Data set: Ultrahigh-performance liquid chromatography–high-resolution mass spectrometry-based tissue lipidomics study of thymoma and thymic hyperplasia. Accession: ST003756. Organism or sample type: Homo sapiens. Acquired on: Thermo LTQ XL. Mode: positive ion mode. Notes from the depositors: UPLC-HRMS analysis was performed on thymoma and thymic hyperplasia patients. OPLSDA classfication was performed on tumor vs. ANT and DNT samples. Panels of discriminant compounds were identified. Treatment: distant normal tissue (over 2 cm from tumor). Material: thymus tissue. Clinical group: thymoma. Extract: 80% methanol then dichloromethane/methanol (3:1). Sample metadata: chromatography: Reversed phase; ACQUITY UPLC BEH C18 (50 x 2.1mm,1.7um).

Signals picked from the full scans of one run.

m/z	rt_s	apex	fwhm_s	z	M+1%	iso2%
177.033	335	7.2e4	166	1	3	-
102.125	335	5.4e3	22	-	-	-
294.981	335	4.8e3	29	-	-	-
378.999	335	4.1e3	11	-	-	-
198.704	335	3.5e3	18	-	-	-
311.013	336	2.4e4	21	-	-	-
260.221	336	3.9e3	21	-	-	-
105.042	336	3.8e3	10	-	-	-
196.818	337	7.8e3	16	-	-	-
790.555	337	4.8e3	22	-	-	-
832.581	338	9.6e3	10	1	65	-
1194.814	338	4.7e3	17	-	-	-
584.534	338	3.8e3	8	-	-	-
103.122	339	3.9e4	226	-	-	-
703.572	339	7.9e3	6	1	33	-
922.634	339	4.9e3	7	1	54	-
425.360	339	3.7e3	47	-	-	-
545.458	340	6.3e3	29	-	-	-
772.564	340	4.5e3	19	-	-	-
386.376	341	1.1e4	6	1	18	-
904.586	341	4.7e3	10	1	58	-
466.532	342	8.2e3	10	1	28	-
600.589	342	5.1e3	8	-	-	-
784.545	342	3.9e3	13	-	-	-
544.455	343	2.0e4	26	-	-	-
128.070	343	8.7e3	61	-	-	-
431.382	343	4.1e3	14	-	-	-
876.557	345	5.4e4	9	1	39	10
572.486	345	1.1e4	70	-	-	-
721.583	346	5.3e3	9	1	32	-
556.563	347	1.1e4	9	1	36	-
661.640	348	7.9e3	85	1	36	-
903.574	349	1.0e4	15	1	25	-
218.211	349	4.2e3	114	-	-	-
188.127	349	3.8e3	6	-	-	-
902.571	352	1.5e4	13	-	-	-
541.575	352	8.1e3	10	-	-	-
540.484	353	2.1e4	9	1	43	-
541.504	353	8.7e3	9	-	-	-
541.551	354	4.6e4	10	1	12	-
541.516	355	3.1e4	10	1	18	-
198.708	355	8.9e3	7	-	-	-
541.607	355	6.8e3	9	-	-	-
540.302	355	3.9e3	8	-	-	-
540.312	355	3.6e3	10	-	-	-
540.794	355	3.6e3	9	2	75	-
981.276	355	3.6e3	16	-	-	-
541.266	356	4.0e3	5	2	73	-
135.135	357	1.4e4	13	-	-	-
541.577	357	9.4e3	8	-	-	-
273.493	357	9.2e3	12	-	-	-
764.518	357	7.1e3	10	1	49	-
135.386	357	6.6e3	10	-	-	-
135.260	357	4.7e3	9	-	-	-
172.152	357	4.2e3	25	-	-	-
540.557	358	5.8e4	12	1	49	9
540.492	358	2.8e4	6	1	36	-
540.600	358	1.8e4	11	1	39	-
566.548	358	1.7e4	16	-	-	-
196.822	358	1.4e4	12	-	-	-
640.565	358	1.2e4	11	1	46	-
540.442	358	1.1e4	10	1	32	-
540.636	358	9.5e3	6	1	47	-
540.649	358	9.4e3	7	1	32	-
198.710	358	8.7e3	8	-	-	-
540.629	358	8.7e3	11	1	51	-
584.538	358	5.8e3	11	-	-	-
794.834	358	5.7e3	6	-	-	-
429.336	358	5.7e3	10	-	-	-
540.825	358	4.3e3	7	-	-	-
146.173	358	4.2e3	26	-	-	-
541.080	358	4.2e3	13	3	74	-
540.894	358	3.9e3	8	-	-	-
541.995	358	3.9e3	11	-	-	-
541.596	359	6.4e3	13	-	-	-
540.354	359	6.0e3	14	1	50	-
198.713	359	4.9e3	13	-	-	-
768.550	360	4.7e3	10	1	48	-
541.611	360	4.2e3	9	-	-	-
251.143	361	4.7e3	43	-	-	-
117.101	361	3.9e3	26	-	-	-
853.559	361	3.8e3	11	-	-	-
567.551	362	6.2e3	17	-	-	-
198.708	362	5.6e3	10	-	-	-
196.823	363	8.8e3	7	-	-	-
117.138	364	7.5e4	29	-	-	-
668.559	364	1.1e4	8	1	43	-
852.556	364	7.6e3	12	-	-	-
161.070	364	3.5e3	27	-	-	-
719.566	365	1.0e4	12	-	-	-
196.825	366	7.5e3	6	-	-	-
116.143	367	4.8e4	129	-	-	-
878.571	367	1.4e4	13	1	55	19
822.597	368	5.7e3	9	1	55	-
720.569	368	4.8e3	8	-	-	-
540.157	368	4.1e3	7	-	-	-
137.045	370	4.7e4	6	1	3	9
324.216	371	3.4e4	33	-	-	-
283.299	371	1.8e4	10	1	12	-
240.268	372	6.2e4	10	1	12	-
460.267	372	9.8e3	35	1	21	-
241.252	373	1.8e4	8	1	14	-
186.148	373	4.1e3	10	-	-	-
129.101	373	3.6e3	32	-	-	-
760.509	374	1.5e4	17	1	39	-
128.081	374	3.6e3	22	-	-	-
808.582	375	1.5e4	13	-	-	-
545.458	375	7.7e3	24	1	19	-
524.538	375	4.6e3	8	-	-	-
266.284	375	3.5e3	10	-	-	-
744.551	376	5.4e4	9	1	34	8
740.519	376	1.2e4	14	-	-	-
137.045	377	4.9e4	12	-	-	-
572.486	377	4.5e4	9	1	26	4
175.163	377	5.9e3	130	-	-	-
632.606	377	5.0e3	48	1	56	-
544.455	378	3.1e4	22	-	-	-
809.586	378	6.8e3	13	1	37	-
660.637	379	2.0e4	79	-	-	-
116.081	379	1.0e4	32	-	-	-
741.522	379	4.9e3	13	1	37	-
714.502	380	5.3e3	8	1	35	-
436.341	381	7.6e4	35	-	-	-
113.107	381	1.7e4	39	-	-	-
576.547	381	7.2e3	9	1	38	-
556.527	381	5.5e3	11	1	37	-
134.986	381	3.7e3	23	-	-	-
117.138	382	7.2e4	10	-	-	-
158.117	382	7.4e3	51	-	-	-
196.819	382	6.2e3	11	-	-	-
151.096	384	1.3e4	36	-	-	-
1024.674	384	8.1e3	11	1	57	18
111.054	384	5.1e3	29	-	-	-
832.581	385	1.4e4	14	1	50	18
150.112	385	7.8e3	35	-	-	-
770.565	385	7.6e3	11	1	40	-
554.475	385	6.9e3	10	1	35	-
582.507	386	1.1e4	9	1	28	-
686.553	386	3.6e3	55	-	-	-
146.117	388	5.1e3	11	-	-	-
123.055	389	5.9e4	7	-	-	-
437.343	390	1.3e4	34	1	21	-
494.563	390	6.6e3	30	-	-	-
523.598	390	5.4e3	29	-	-	-
792.586	390	4.5e3	12	1	61	-
590.595	391	4.9e3	5	-	-	-
123.055	392	5.8e4	6	-	-	-
464.371	392	4.3e3	32	-	-	-
510.486	396	1.1e4	11	1	32	-
703.661	396	7.1e3	4	1	38	-
555.544	396	4.2e3	9	1	47	-
703.604	397	5.3e4	11	1	43	9
196.824	397	9.5e3	9	-	-	-
703.595	398	6.6e4	11	1	35	7
704.598	398	2.6e4	13	1	17	-
703.518	398	1.6e4	13	1	41	-
703.649	398	9.9e3	7	-	-	-
685.562	398	4.8e3	11	-	-	-
766.571	398	3.7e3	10	-	-	-
725.554	399	8.2e4	10	1	32	6
175.896	399	9.7e3	13	-	-	-
704.617	399	9.5e3	12	-	-	-
198.706	399	5.9e3	6	-	-	-
787.525	399	4.3e3	16	1	43	-
728.516	399	4.1e3	8	-	-	-
203.052	399	4.0e3	60	-	-	-
794.820	399	3.8e3	5	-	-	-
613.594	400	8.5e3	11	1	52	-
802.488	400	6.6e3	9	-	-	-
176.146	400	4.3e3	13	-	-	-
704.663	400	4.0e3	11	-	-	-
703.344	400	3.5e3	10	3	191	-
773.535	401	3.0e4	12	1	43	12
741.527	401	7.4e3	9	-	-	-
841.522	401	7.0e3	12	1	48	-
722.544	401	6.6e3	8	2	58	-
703.307	401	5.3e3	10	3	136	-
715.550	401	4.9e3	11	2	128	-
703.843	401	4.2e3	9	-	-	-
429.343	401	3.8e3	6	-	-	-
703.553	402	4.8e4	12	1	41	10
703.704	402	6.5e3	8	-	-	-
786.524	402	4.4e3	35	-	-	-
371.263	403	3.7e3	11	-	-	-
612.590	404	1.9e4	12	-	-	-
794.829	404	4.3e3	5	-	-	-
764.520	405	3.1e4	9	1	43	12
862.621	405	2.4e4	9	1	48	15
703.667	405	7.0e3	14	-	-	-
536.502	407	4.1e4	9	1	26	-
581.559	409	1.1e4	10	1	40	-
682.575	409	9.2e3	13	1	37	-
790.534	409	7.0e3	14	1	48	-
198.712	409	5.1e3	16	-	-	-
768.588	410	9.6e3	10	-	-	-
658.621	411	5.4e3	56	1	55	-
898.533	411	4.1e3	6	-	-	-
783.602	412	8.0e3	12	-	-	-
783.529	412	6.6e3	7	-	-	-
754.533	412	4.6e3	12	-	-	-
195.644	412	4.5e3	12	-	-	-
732.529	412	4.3e3	14	-	-	-
554.548	413	3.3e4	10	1	30	-
804.547	413	1.5e4	10	1	44	14
592.563	413	8.9e3	18	1	41	-
196.820	413	8.9e3	20	-	-	-
794.841	413	3.9e3	12	-	-	-
145.169	416	7.7e4	14	-	-	-
742.571	416	6.3e3	15	1	41	-
198.716	417	4.6e3	15	-	-	-
324.216	418	2.7e4	23	-	-	-
522.595	418	1.2e4	71	-	-	-
684.553	420	5.7e3	11	1	34	-
123.055	421	6.0e4	50	-	-	-
656.522	421	5.0e3	10	1	56	-
758.609	427	3.1e4	3	-	-	-
231.116	427	3.5e3	8	-	-	-
196.826	428	9.2e3	3	-	-	-
758.410	429	1.3e4	13	1	46	-
759.495	429	7.4e3	5	-	-	-
759.730	429	5.6e3	10	-	-	-
606.507	429	4.8e3	21	-	-	-
146.117	429	3.9e3	45	-	-	-
758.186	429	3.6e3	6	-	-	-
942.521	430	8.5e3	13	1	42	-
758.261	430	7.4e3	11	2	117	-
761.001	430	6.5e3	12	1	57	-
759.713	430	6.3e3	13	-	-	-
758.197	430	4.3e3	8	-	-	-
794.052	430	3.6e3	12	-	-	-
759.542	431	3.8e4	12	-	-	-
834.596	431	2.3e4	15	1	55	-
758.437	431	1.3e4	10	1	51	-
759.634	432	1.7e4	11	-	-	-
564.532	432	9.3e3	14	1	52	-
759.692	432	9.1e3	7	-	-	-
758.369	432	8.2e3	12	3	106	-
758.834	432	8.1e3	9	-	-	-
758.346	432	7.7e3	15	2	76	-
758.314	432	6.8e3	8	2	116	-
758.298	432	6.6e3	5	2	95	-
398.760	432	5.7e3	7	-	-	-
758.986	432	5.7e3	9	2	122	-
758.229	432	5.3e3	13	1	59	-
846.540	432	4.3e3	18	1	50	-
759.134	432	4.0e3	7	3	148	-
189.645	433	1.9e4	14	2	17	-
874.534	433	1.5e4	13	1	43	-
796.520	433	1.3e4	11	-	-	-
759.471	433	1.0e4	5	-	-	-
273.493	433	8.7e3	17	-	-	-
189.770	433	8.2e3	10	-	-	-
758.322	433	7.3e3	14	-	-	-
793.547	433	7.1e3	8	-	-	-
758.242	433	5.9e3	10	2	127	-
842.517	433	5.6e3	10	-	-	-
758.216	433	5.0e3	28	-	-	-
758.949	433	4.2e3	12	-	-	-
757.571	433	4.0e3	12	2	84	-
760.871	433	3.8e3	9	-	-	-
781.050	433	3.7e3	6	-	-	-
769.556	434	1.9e4	8	2	81	-
196.819	434	1.3e4	6	-	-	-
189.895	434	8.7e3	14	-	-	-
837.543	434	8.4e3	17	-	-	-
198.716	434	8.0e3	13	-	-	-
914.527	434	5.9e3	9	1	59	-
759.761	434	5.8e3	8	-	-	-
758.906	434	5.7e3	10	2	105	-
759.400	434	5.7e3	10	3	93	-
758.920	434	5.0e3	9	2	134	-
758.859	434	4.8e3	15	-	-	-
220.039	434	4.7e3	26	-	-	-
762.592	434	4.5e3	12	-	-	-
758.930	434	4.0e3	12	2	141	-
759.815	434	3.9e3	7	1	62	-
918.560	434	3.8e3	16	-	-	-
759.960	434	3.8e3	7	-	-	-
758.521	435	4.2e4	11	1	45	15
777.538	435	8.3e3	5	2	70	-
758.330	435	7.5e3	14	2	82	-
794.847	435	6.9e3	16	-	-	-
758.888	435	6.4e3	12	2	78	-
758.290	435	5.9e3	14	2	106	-
758.306	435	5.0e3	8	2	135	-
783.067	435	4.9e3	10	-	-	-
618.258	435	4.4e3	4	-	-	-
370.294	435	4.3e3	10	-	-	-
146.080	435	4.3e3	30	-	-	-
760.778	435	4.0e3	6	-	-	-
758.609	436	6.1e4	6	1	35	21
759.609	436	2.9e4	14	1	27	-
758.439	436	1.3e4	6	1	43	-
700.570	436	1.2e4	12	-	-	-
758.377	436	9.3e3	13	2	83	-
759.673	436	9.1e3	14	-	-	-
784.531	436	8.6e3	11	-	-	-
198.712	436	7.8e3	16	-	-	-
758.770	436	7.7e3	14	2	53	-
784.640	436	5.5e3	11	1	58	-
797.524	436	5.4e3	15	-	-	-
917.540	436	4.5e3	13	-	-	-
784.665	437	4.6e3	7	1	60	-
682.361	437	4.0e3	47	-	-	-
836.539	438	1.4e4	16	-	-	-
196.822	438	1.2e4	23	-	-	-
300.201	438	4.0e3	22	-	-	-
701.572	439	6.3e3	10	-	-	-
431.382	439	4.0e3	18	-	-	-
900.550	439	3.6e3	11	-	-	-
806.563	439	1.8e4	11	1	52	-
717.588	439	7.4e3	14	1	49	-
196.148	439	4.6e3	13	-	-	-
784.613	440	1.5e4	14	1	65	-
545.458	440	4.0e3	20	-	-	-
792.586	441	1.0e4	12	1	57	-
690.504	441	6.6e3	15	-	-	-
784.538	441	6.1e3	7	1	67	-
115.086	441	4.1e3	17	-	-	-
784.507	441	4.1e3	15	-	-	-
638.605	445	6.3e3	8	-	-	-
794.855	445	5.4e3	24	-	-	-
784.518	445	5.0e3	8	-	-	-
133.104	446	6.6e3	13	-	-	-
218.211	446	3.8e3	36	-	-	-
818.602	447	8.8e3	14	1	35	-
727.570	447	4.8e3	11	-	-	-
196.824	448	8.4e3	8	-	-	-
124.038	448	5.7e3	29	-	-	-
517.427	448	3.5e3	41	-	-	-
637.477	449	4.4e3	10	1	37	-
117.102	450	3.8e3	70	-	-	-
798.598	451	2.9e4	11	1	40	14
196.154	451	4.8e3	26	-	-	-
854.572	451	4.8e3	15	1	37	-
494.563	452	1.9e4	14	-	-	-
436.341	453	6.6e4	63	1	19	-
141.113	453	1.7e4	64	-	-	-
531.348	453	4.9e3	67	-	-	-
275.277	453	4.6e3	29	-	-	-
810.598	454	7.5e4	12	-	-	-
572.486	454	1.5e4	32	-	-	-
196.826	454	7.6e3	8	-	-	-
907.596	454	6.2e3	16	-	-	-
887.559	454	4.2e3	15	1	78	-
824.611	455	5.5e3	15	1	60	-
495.567	455	5.0e3	17	-	-	-
117.138	456	6.6e4	42	-	-	-
100.512	456	2.4e4	13	-	-	-
909.542	456	9.9e3	14	1	43	21
100.623	456	8.9e3	10	-	-	-
429.404	457	8.0e4	39	1	17	-
932.618	457	9.3e3	15	1	51	14
144.065	457	8.0e3	23	-	-	-
524.501	457	7.9e3	11	-	-	-
464.371	457	4.0e3	11	-	-	-
196.822	458	6.9e3	5	-	-	-
766.569	460	5.8e3	13	1	42	-
123.055	461	6.4e4	68	-	-	-
143.081	461	4.6e3	84	-	-	-
196.819	462	7.1e3	6	-	-	-
738.500	462	6.5e3	12	1	30	-
198.717	462	3.9e3	15	-	-	-
784.625	463	4.2e3	18	-	-	-
460.267	465	1.0e4	38	1	24	-
661.641	465	9.1e3	50	-	-	-
112.050	465	6.0e3	16	-	-	-
145.169	466	8.2e4	21	1	7	-
762.525	466	2.1e4	18	1	40	8
638.606	466	1.1e4	11	1	48	-
150.112	466	9.4e3	27	-	-	-
158.081	466	6.2e3	12	-	-	-
115.122	467	1.7e4	67	-	-	-
683.541	467	6.5e3	16	-	-	-
812.603	467	6.2e3	16	-	-	-
573.489	469	4.2e3	8	-	-	-
812.541	470	4.1e4	21	1	43	-
811.601	470	2.9e4	29	-	-	-
104.106	470	2.4e4	90	-	-	-
710.569	470	1.9e4	10	1	40	-
682.538	470	1.7e4	10	-	-	-
746.568	471	7.5e4	13	1	34	9
838.556	471	8.7e3	23	1	50	23
692.556	472	1.5e4	14	1	40	-
743.602	472	4.4e3	14	-	-	-
764.517	472	3.6e3	17	-	-	-
796.582	473	3.1e4	10	1	39	10
814.547	473	5.4e3	13	-	-	-
144.065	474	6.5e3	6	-	-	-
881.590	474	4.8e3	19	1	29	-
660.637	475	2.0e4	53	-	-	-
768.573	475	1.6e4	5	1	44	13
568.482	475	4.9e3	9	-	-	-
568.539	476	1.9e4	15	1	41	-
196.822	476	9.5e3	14	-	-	-
568.668	476	4.2e3	9	-	-	-
198.705	476	4.1e3	6	-	-	-
740.543	477	2.3e4	10	1	41	-
880.587	477	9.2e3	18	-	-	-
569.548	478	1.2e4	13	-	-	-
